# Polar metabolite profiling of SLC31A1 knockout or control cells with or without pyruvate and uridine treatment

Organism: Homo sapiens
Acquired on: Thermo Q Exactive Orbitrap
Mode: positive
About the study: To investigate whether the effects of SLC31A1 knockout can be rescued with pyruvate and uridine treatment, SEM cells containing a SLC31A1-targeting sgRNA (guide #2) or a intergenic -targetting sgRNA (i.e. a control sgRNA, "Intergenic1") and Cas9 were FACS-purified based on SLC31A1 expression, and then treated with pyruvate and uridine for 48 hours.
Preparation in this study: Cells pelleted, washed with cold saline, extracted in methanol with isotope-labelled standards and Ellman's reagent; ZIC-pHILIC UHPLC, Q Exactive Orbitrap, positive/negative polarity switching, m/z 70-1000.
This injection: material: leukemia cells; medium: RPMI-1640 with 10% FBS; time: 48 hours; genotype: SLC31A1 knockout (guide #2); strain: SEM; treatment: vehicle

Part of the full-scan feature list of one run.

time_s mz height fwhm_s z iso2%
1044 120.972 3.8e4 48 - -
1044 237.993 3.2e4 39 - -
1044 161.999 2.6e4 30 - -
1045 186.944 1.5e5 54 1 -
1045 164.930 9.1e4 39 - -
1045 266.914 4.1e4 31 - -
1045 202.934 3.9e4 11 - -
1045 300.897 3.4e4 9 - -
1047 89.107 1.5e5 14 - -
1047 218.949 6.9e4 17 - -
1047 362.897 5.4e4 9 - -
1047 268.893 3.3e4 19 - -
1047 322.878 2.6e4 8 - -
1048 356.855 5.5e4 17 - -
1048 570.808 4.7e4 11 - -
1048 266.897 4.0e4 9 - -
1048 374.855 3.1e4 12 - -
1048 676.764 2.9e4 8 - -
1048 462.819 2.8e4 6 - -
1048 332.900 2.7e4 11 - -
1053 329.004 5.9e4 462 - -
1054 327.007 7.3e4 379 - -
1054 266.172 4.0e4 5 - -
1054 415.008 3.3e4 82 - -
1054 228.232 3.1e4 17 - -
1054 166.050 2.9e4 9 - -
1054 188.129 2.6e4 324 - -
1056 140.971 2.5e5 18 - -
1056 970.740 6.8e4 6 - -
1056 897.750 6.5e4 6 - -
1056 186.196 6.2e4 417 - -
1059 484.894 1.1e5 9 - -
1060 129.138 3.8e5 102 - -
1060 226.936 1.6e5 46 - -
1060 147.168 9.8e4 23 - -
1062 128.942 3.7e5 15 - -
1062 106.971 3.7e5 12 - -
1062 132.065 3.0e5 149 - -
1062 115.123 1.5e5 108 - -
1062 77.642 1.0e5 10 - -
1062 186.912 9.7e4 9 - -
1063 84.963 3.4e5 10 - -
1063 332.868 2.6e5 19 - -
1063 292.907 1.9e5 13 - -
1063 805.755 1.4e5 7 - -
1065 398.871 1.6e5 12 - -
1065 438.831 1.4e5 10 - -
1065 612.864 1.2e5 7 - -
1065 169.003 1.2e5 22 - -
1065 100.752 1.0e5 6 - -
1066 637.792 3.0e5 25 - -
1066 709.777 2.8e5 19 - -
1066 550.870 2.6e5 23 - -
1066 274.890 2.5e5 28 - -
1066 739.308 2.4e5 19 - -
1066 235.011 2.4e5 29 - -
1066 398.839 2.3e5 20 - -
1066 526.830 2.2e5 23 - -
1066 275.029 1.9e5 29 - -
1066 253.931 1.7e5 13 - -
1066 79.646 1.2e5 18 - -
1066 217.104 9.9e4 12 - -
1068 128.970 4.2e5 23 - -
1068 234.933 3.9e5 31 - -
1068 72.757 2.4e5 10 - -
1068 70.315 2.2e5 25 - -
1068 79.647 2.1e5 20 - -
1068 854.787 1.9e5 15 - -
1068 750.795 1.9e5 18 - -
1068 123.055 1.7e5 16 - -
1068 98.309 1.4e5 15 - -
1068 294.872 1.4e5 16 - -
1069 149.023 4.0e5 622 - -
1069 404.885 3.9e5 25 - -
1069 601.845 3.7e5 23 - -
1069 812.298 3.5e5 18 - -
1069 938.274 3.4e5 19 - -
1069 870.693 3.2e5 19 - -
1069 770.305 3.2e5 15 - -
1069 711.750 2.3e5 25 - -
1069 168.952 1.9e5 9 - -
1069 624.326 1.8e5 10 - -
1069 994.697 1.6e5 25 - -
1069 82.089 1.6e5 12 - -
1069 286.928 1.5e5 43 - -
1069 88.978 1.4e5 18 - -
1069 91.420 1.2e5 29 - -
1069 85.219 1.1e5 23 - -
1071 170.950 4.1e5 29 - -
1071 422.884 3.8e5 26 - -
1071 168.938 3.4e5 19 - -
1071 603.818 3.3e5 25 - -
1071 572.848 3.2e5 25 - -
1071 848.710 3.2e5 26 - -
1071 889.739 3.1e5 22 - -
1071 907.270 2.6e5 12 2 -
1071 759.313 2.6e5 18 - -
1071 213.110 2.5e5 18 - -
1071 976.659 2.4e5 16 - -
1071 274.788 2.2e5 31 - -
1071 705.832 2.1e5 10 - -
1071 249.965 2.0e5 29 - -
1071 789.813 1.7e5 15 - -
1071 340.713 1.4e5 16 - -
1071 70.314 1.4e5 19 - -
1071 226.905 1.2e5 37 - -
1072 356.912 4.2e5 29 - -
1072 939.745 4.0e5 22 - -
1072 740.779 3.5e5 16 - -
1072 539.847 3.1e5 18 - -
1072 718.828 2.8e5 22 - -
1072 991.252 2.7e5 16 2 -
1072 111.055 2.7e5 855 - -
1072 75.200 2.4e5 22 - -
1072 941.711 2.4e5 12 - -
1072 815.739 2.2e5 10 - -
1072 638.793 2.2e5 19 - -
1072 317.915 2.1e5 18 - -
1072 677.305 1.8e5 12 - -
1074 561.825 4.0e5 22 - -
1074 550.838 3.9e5 19 - -
1074 886.758 3.8e5 23 - -
1074 813.769 3.3e5 16 - -
1074 519.837 3.1e5 13 - -
1074 72.758 2.9e5 13 - -
1074 970.739 2.8e5 19 - -
1074 125.071 2.7e5 34 - -
1074 801.307 2.6e5 20 - -
1074 885.287 2.6e5 22 2 -
1074 896.280 2.4e5 25 2 -
1074 831.808 2.1e5 15 - -
1074 128.981 1.9e5 19 - -
1074 612.863 1.9e5 15 - -
1074 655.326 1.7e5 28 - -
1074 918.263 1.7e5 18 - -
1074 887.260 1.6e5 19 - -
1074 100.752 1.5e5 13 - -
1074 77.204 1.1e5 22 - -
1075 771.776 3.8e5 23 - -
1075 980.261 3.3e5 25 - -
1075 865.277 2.9e5 13 - -
1075 762.757 2.7e5 19 - -
1075 462.877 2.6e5 26 - -
1075 793.760 2.6e5 20 - -
1075 981.733 2.3e5 20 - -
1075 72.081 2.2e5 15 - -
1075 728.817 2.0e5 15 - -
1075 765.731 1.9e5 12 - -
1075 104.992 1.9e5 28 - -
1075 70.754 1.8e5 16 - -
1075 824.794 1.8e5 22 - -
1075 802.811 1.7e5 22 - -
1075 888.733 1.7e5 31 - -
1075 73.196 1.6e5 15 - -
1075 248.931 1.4e5 23 - -
1075 217.104 1.4e5 18 - -
1076 340.902 3.8e5 26 - -
1076 855.756 3.6e5 22 - -
1076 320.903 3.6e5 26 - -
1076 854.286 3.4e5 19 - -
1076 113.107 3.1e5 188 - -
1076 488.868 3.1e5 22 - -
1076 234.821 2.9e5 31 - -
1076 972.714 2.6e5 23 - -
1076 783.770 2.6e5 22 - -
1076 751.766 2.5e5 22 - -
1076 792.287 2.3e5 18 - -
1076 302.904 2.2e5 18 - -
1076 298.921 2.1e5 34 - -
1076 717.325 2.0e5 7 - -
1076 77.642 1.8e5 20 - -
1076 203.223 1.7e5 160 - -
1076 358.879 1.5e5 34 - -
1076 107.641 1.2e5 16 - -
1076 75.199 8.2e4 23 - -
1078 554.811 3.8e5 23 - -
1078 645.807 3.8e5 22 - -
1078 656.829 3.5e5 22 - -
1078 583.808 3.4e5 23 - -
1078 761.787 2.9e5 22 - -
1078 843.294 2.3e5 7 - -
1078 877.740 2.1e5 10 - -
1078 382.903 2.1e5 28 - -
1078 834.280 2.0e5 19 - -
1078 835.753 1.6e5 13 - -
1078 80.085 9.7e4 23 - -
1079 297.920 3.6e5 35 - -
1079 426.866 3.4e5 22 - -
1079 111.092 2.9e5 250 - -
1079 700.791 2.5e5 23 - -
1079 315.936 2.5e5 26 - -
1079 823.290 2.4e5 22 - -
1079 235.015 2.4e5 21 - -
1079 897.750 2.3e5 9 - -
1079 708.307 1.8e5 18 - -
1079 275.033 1.8e5 15 - -
1079 228.195 1.4e5 123 - -
1081 625.782 3.8e5 25 - -
1081 88.076 3.6e5 130 - -
1081 594.802 3.5e5 23 - -
